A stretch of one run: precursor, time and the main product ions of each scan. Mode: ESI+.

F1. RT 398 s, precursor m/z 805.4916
126.0886 / 4.4
148.1130 / 29.4
149.1129 / 4.7
155.0706 / 7.5
165.1400 / 5.7
173.0811 / 4.7
180.1029 / 100.0
181.1074 / 8.8
192.1018 / 10.4
209.1303 / 32.8
210.1322 / 6.3
293.1868 / 10.0
305.1880 / 40.7
306.1917 / 8.3
388.2263 / 12.8
492.2487 / 6.4
501.3130 / 13.6
502.3124 / 4.4
513.3104 / 64.3
514.3137 / 20.6
617.3387 / 21.1
618.3422 / 8.3

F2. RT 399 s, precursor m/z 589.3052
122.0986 / 31.3
161.0979 / 26.0
166.0888 / 34.2
168.1034 / 37.5
180.1037 / 100.0
181.1044 / 23.8
293.1934 / 29.0
297.1265 / 23.4
299.1372 / 39.3
301.1571 / 35.9
330.1019 / 24.7
343.1721 / 23.4
344.1716 / 43.4
464.1313 / 27.8
464.2214 / 25.0
466.1541 / 21.3
466.2317 / 51.7
467.1582 / 28.3
467.2353 / 51.5
509.1653 / 22.9
587.3454 / 20.7
587.4135 / 24.9

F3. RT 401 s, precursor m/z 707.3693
126.0906 / 8.9
150.0910 / 7.2
168.1030 / 8.4
180.1013 / 18.1
290.1056 / 8.1
367.1814 / 7.2
368.1842 / 8.5
397.1754 / 10.0
398.1803 / 7.4
415.2125 / 7.0
421.1790 / 7.8
439.1846 / 11.4
440.1941 / 9.4
457.2004 / 22.7
504.2552 / 8.7
564.2678 / 19.1
565.2753 / 6.8
582.2855 / 42.1
583.2891 / 17.2
595.3491 / 8.0
689.3496 / 7.4
707.3717 / 100.0

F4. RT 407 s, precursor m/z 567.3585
120.0798 / 4.4
126.0926 / 3.6
133.1008 / 4.2
138.0941 / 3.9
159.1153 / 3.8
168.1018 / 10.4
180.1030 / 100.0
181.1065 / 20.5
189.0890 / 5.0
257.1605 / 5.7
259.1156 / 5.4
279.1509 / 3.5
305.1904 / 5.0
308.1464 / 3.7
423.2653 / 3.5
440.2594 / 4.1
441.2680 / 3.9
444.1635 / 5.1
554.2086 / 3.5
564.3345 / 5.1
565.2620 / 4.9
565.3708 / 7.3

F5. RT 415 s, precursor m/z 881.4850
141.0590 / 6.4
155.0720 / 17.5
168.1008 / 11.3
173.0840 / 8.2
180.1028 / 19.5
205.1081 / 8.2
293.1874 / 7.4
299.1379 / 7.2
301.1504 / 6.4
464.2200 / 100.0
465.2254 / 24.2
466.2281 / 8.4
589.3090 / 63.7
590.3085 / 34.5
591.3130 / 14.6
593.3367 / 8.8
595.3557 / 8.4
754.3799 / 9.4
756.3913 / 12.1
757.3928 / 9.2
879.4657 / 13.4
881.4902 / 25.0

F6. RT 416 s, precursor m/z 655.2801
141.0530 / 1.2
157.1002 / 1.3
168.0988 / 1.0
175.0858 / 1.3
180.1009 / 5.8
210.1011 / 1.1
222.1148 / 1.0
237.1315 / 2.0
238.1079 / 1.5
240.1254 / 1.6
247.1954 / 1.1
290.1156 / 1.1
293.1823 / 1.6
301.1575 / 1.0
335.1966 / 1.2
344.2025 / 1.2
362.1315 / 1.1
550.3762 / 1.1
595.3410 / 1.2
596.2681 / 2.0
597.2664 / 1.2
655.2786 / 100.0

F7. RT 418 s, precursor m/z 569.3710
99.0485 / 3.9
120.0833 / 4.1
126.0926 / 6.2
136.1089 / 3.7
150.0854 / 5.0
163.0591 / 3.5
165.0873 / 3.9
169.1026 / 3.6
180.1020 / 100.0
181.1052 / 15.5
194.0579 / 3.8
201.1301 / 6.0
208.1706 / 3.6
210.1088 / 3.7
212.0748 / 11.0
223.1072 / 3.6
253.1531 / 3.5
275.1854 / 3.5
305.1874 / 4.2
375.1640 / 5.9
441.2357 / 4.2
567.3706 / 4.7

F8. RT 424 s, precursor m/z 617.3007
148.0764 / 100.0
149.0800 / 10.2
166.0865 / 67.2
167.0914 / 4.6
180.1040 / 12.1
231.1498 / 5.3
241.1333 / 5.0
253.1365 / 4.0
273.1606 / 19.5
274.1620 / 5.3
281.1259 / 4.7
283.1465 / 11.8
291.1736 / 11.9
299.1403 / 8.4
301.1566 / 35.9
302.1627 / 4.3
315.1712 / 4.0
318.1787 / 4.2
321.1527 / 4.2
321.1992 / 4.7
464.2205 / 4.9
494.2109 / 4.3

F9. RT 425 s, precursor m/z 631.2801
137.0591 / 35.3
160.0404 / 30.2
168.0987 / 52.0
180.1025 / 53.9
181.0994 / 50.9
183.1169 / 35.3
233.1632 / 30.2
235.1178 / 31.0
283.1422 / 31.8
285.1626 / 82.5
297.1214 / 76.7
311.1405 / 51.7
330.1503 / 43.0
335.1852 / 34.0
335.2128 / 38.2
337.2827 / 32.9
345.1360 / 33.2
347.1635 / 32.9
462.2018 / 100.0
463.2117 / 36.1
464.2178 / 60.2
510.1405 / 46.9

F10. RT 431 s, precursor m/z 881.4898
155.0704 / 8.1
180.1032 / 12.9
181.1085 / 5.8
259.1894 / 9.3
282.1488 / 5.3
293.2086 / 7.6
297.1276 / 5.2
305.1832 / 9.1
370.2080 / 6.0
399.1544 / 5.6
445.2628 / 6.1
464.2229 / 100.0
465.2238 / 41.8
466.2303 / 12.0
471.2648 / 5.8
587.2947 / 5.8
589.3067 / 76.4
590.3135 / 15.7
591.3104 / 13.7
756.4061 / 6.5
879.4638 / 6.8
881.4860 / 40.5

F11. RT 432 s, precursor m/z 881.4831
155.0731 / 6.5
168.1043 / 4.6
180.1018 / 11.8
194.1177 / 6.0
262.1208 / 4.2
293.1906 / 5.8
305.1956 / 5.0
335.1993 / 4.3
448.2628 / 4.1
464.2208 / 100.0
464.2842 / 9.8
465.2243 / 27.8
466.2239 / 7.4
564.3004 / 4.6
588.2912 / 6.2
589.3058 / 55.4
590.3112 / 21.5
591.3146 / 10.2
593.3338 / 6.6
595.3679 / 5.2
756.4009 / 5.6
881.4803 / 29.0

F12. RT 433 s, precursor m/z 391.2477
105.0710 / 21.3
121.1023 / 50.7
143.0895 / 21.4
145.0995 / 26.7
157.0992 / 25.5
159.1169 / 23.8
161.1310 / 19.1
173.1338 / 21.3
176.1132 / 21.4
177.1266 / 22.4
185.1282 / 23.2
227.1862 / 21.1
237.1639 / 24.6
241.1578 / 25.5
247.1803 / 20.3
267.0874 / 19.5
331.2230 / 24.4
332.2454 / 19.5
389.2464 / 31.2
389.2646 / 23.8
389.2741 / 23.8
391.2456 / 100.0

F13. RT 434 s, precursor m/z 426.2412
121.1079 / 26.8
137.0585 / 19.4
145.0997 / 15.2
149.1345 / 24.8
156.0765 / 17.7
157.0988 / 14.7
165.0755 / 15.7
173.1000 / 16.6
177.0925 / 21.9
189.1257 / 14.3
205.0853 / 14.6
214.1531 / 19.8
219.1314 / 14.4
224.1158 / 14.7
241.1330 / 28.1
255.1500 / 22.8
288.0206 / 22.5
301.1558 / 100.0
302.1607 / 24.6
325.2443 / 17.8
408.2788 / 17.7
424.2960 / 16.6

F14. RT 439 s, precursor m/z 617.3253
126.0911 / 5.7
136.0758 / 4.4
148.0729 / 4.8
155.0687 / 6.1
166.0884 / 6.9
168.1035 / 22.7
180.0487 / 23.0
180.1029 / 100.0
181.1057 / 21.5
198.0587 / 11.8
202.0834 / 18.6
293.1864 / 21.2
313.1524 / 20.1
314.1554 / 6.8
315.1695 / 10.5
323.1474 / 5.9
325.1557 / 21.9
326.1533 / 5.3
327.1745 / 8.1
448.2449 / 4.5
471.2964 / 4.6
617.3317 / 5.8

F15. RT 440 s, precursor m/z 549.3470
134.0971 / 23.5
139.0420 / 3.1
150.0933 / 3.3
180.1020 / 100.0
181.1051 / 14.1
255.1474 / 3.8
257.1651 / 35.4
258.1664 / 6.2
299.1796 / 3.7
300.1847 / 7.4
305.1839 / 5.1
424.2591 / 4.9
426.2683 / 3.4
547.3589 / 8.8
549.3542 / 4.6

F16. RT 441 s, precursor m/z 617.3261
126.0916 / 11.4
150.0927 / 10.7
168.1018 / 25.7
180.0489 / 24.4
180.1012 / 100.0
181.1084 / 13.1
198.0589 / 19.5
202.0844 / 37.9
206.1164 / 8.9
293.1876 / 26.4
294.1873 / 10.6
294.2538 / 11.3
299.1377 / 10.3
313.1531 / 65.5
315.1676 / 68.7
316.1686 / 12.8
325.1521 / 43.1
327.1375 / 13.4
327.1700 / 12.4
329.0971 / 43.1
335.2127 / 8.7
615.3236 / 13.9

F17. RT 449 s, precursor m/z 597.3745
126.0922 / 5.7
180.1063 / 100.0
181.1065 / 34.1
305.1892 / 19.9
306.1916 / 3.4

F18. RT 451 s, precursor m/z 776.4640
180.1027 / 100.0
181.1059 / 12.9
303.1704 / 7.3
305.1873 / 11.9
306.1949 / 3.2
359.1984 / 23.1
360.1999 / 7.1
484.2847 / 72.9
485.2868 / 23.3
486.2880 / 3.3

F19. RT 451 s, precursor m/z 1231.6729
155.0713 / 28.9
156.0726 / 6.0
173.0818 / 7.1
180.1062 / 5.9
202.0862 / 4.4
205.1091 / 7.6
331.1291 / 7.7
349.1520 / 8.7
350.1479 / 4.8
367.1584 / 10.8
456.2212 / 16.3
457.2241 / 4.6
510.2322 / 40.4
511.2347 / 18.1
512.2297 / 5.8
633.3027 / 5.5
633.3515 / 4.7
635.3159 / 100.0
636.3231 / 55.6
637.3224 / 13.0
638.4210 / 4.2
1231.6757 / 55.1

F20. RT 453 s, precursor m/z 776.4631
180.1021 / 100.0
181.1057 / 13.3
303.1707 / 4.8
305.1852 / 12.2
359.1987 / 17.8
360.2031 / 5.1
484.2847 / 82.3
484.3599 / 3.0
485.2849 / 23.3
486.2882 / 4.4

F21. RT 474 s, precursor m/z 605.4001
180.1022 / 23.9
245.1576 / 23.9
301.1581 / 20.4
309.2590 / 68.7
337.2517 / 28.4
338.2710 / 28.0
355.2639 / 73.3
356.2706 / 27.9
373.2743 / 32.1
392.2507 / 96.4
392.7514 / 46.5
401.2546 / 100.0
401.7524 / 55.3
402.2595 / 28.1
410.2600 / 63.1
410.7616 / 26.7
411.2235 / 20.8
411.2624 / 34.4
413.2695 / 29.7
429.2289 / 18.7
447.2462 / 31.7
448.2468 / 26.7

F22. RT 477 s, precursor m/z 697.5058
180.1024 / 3.2
307.2263 / 31.8
308.2291 / 8.5
411.2539 / 57.1
412.2560 / 19.1
413.2681 / 100.0
414.2734 / 27.3
415.2780 / 4.7
431.2769 / 3.1

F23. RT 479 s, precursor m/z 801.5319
411.2540 / 100.0
412.2571 / 32.3
413.2679 / 27.6
414.2713 / 7.7

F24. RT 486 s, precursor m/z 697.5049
307.2251 / 28.7
308.2283 / 5.6
411.2547 / 32.8
412.2531 / 8.6
413.2692 / 100.0
414.2722 / 24.3
415.2777 / 4.1
431.2800 / 3.4

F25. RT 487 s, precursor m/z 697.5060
307.2265 / 34.3
308.2291 / 5.9
411.2533 / 41.3
412.2569 / 11.6
413.2686 / 100.0
414.2721 / 28.9
415.2746 / 4.9

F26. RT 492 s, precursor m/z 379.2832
95.0882 / 22.4
98.9775 / 17.6
107.0840 / 28.2
115.0523 / 15.0
119.0864 / 19.2
133.1003 / 27.1
135.1166 / 21.6
136.0155 / 12.6
145.1060 / 29.0
146.1113 / 12.7
157.1017 / 15.3
161.1342 / 18.2
179.0985 / 14.0
185.1265 / 17.6
201.1625 / 14.3
209.1161 / 12.7
221.1230 / 13.8
241.1816 / 13.8
318.2485 / 13.4
322.2111 / 13.2
377.2659 / 21.7
379.2837 / 100.0

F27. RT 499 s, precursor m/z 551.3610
121.0892 / 7.0
124.0766 / 3.8
134.0959 / 6.9
136.1119 / 49.9
137.1147 / 6.3
180.1018 / 100.0
181.1057 / 14.6
182.1057 / 3.8
259.1813 / 36.9
260.1848 / 12.7
271.1615 / 3.9
300.1866 / 6.3
301.1918 / 5.7
303.1740 / 4.3
305.1819 / 4.8
315.1644 / 4.2
355.2516 / 3.7
357.2717 / 4.2
426.2727 / 16.1
427.2831 / 5.6
549.3391 / 4.2
549.3793 / 3.7

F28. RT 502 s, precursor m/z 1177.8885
339.2691 / 5.7
357.2825 / 100.0
358.2842 / 24.6
359.2865 / 3.1
375.2913 / 15.9
376.2946 / 4.7
785.5953 / 10.3
786.5984 / 4.6

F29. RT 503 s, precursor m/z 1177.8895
339.2693 / 6.2
357.2823 / 100.0
358.2840 / 22.5
375.2912 / 15.2
376.2943 / 4.0
785.5973 / 7.0
786.6007 / 4.1

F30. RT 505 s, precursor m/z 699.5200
180.1002 / 3.3
307.2252 / 100.0
308.2279 / 21.4
309.2296 / 4.6
387.2558 / 3.5
411.2534 / 4.5
412.2565 / 5.3
413.2688 / 95.2
414.2708 / 28.0
415.2802 / 18.8
416.2933 / 5.9

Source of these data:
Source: Homo sapiens
Instrument: maXis
Study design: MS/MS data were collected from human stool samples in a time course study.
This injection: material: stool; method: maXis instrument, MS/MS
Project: Human Stool Study from Human Stool
Tags: Human, Time Course, Stool
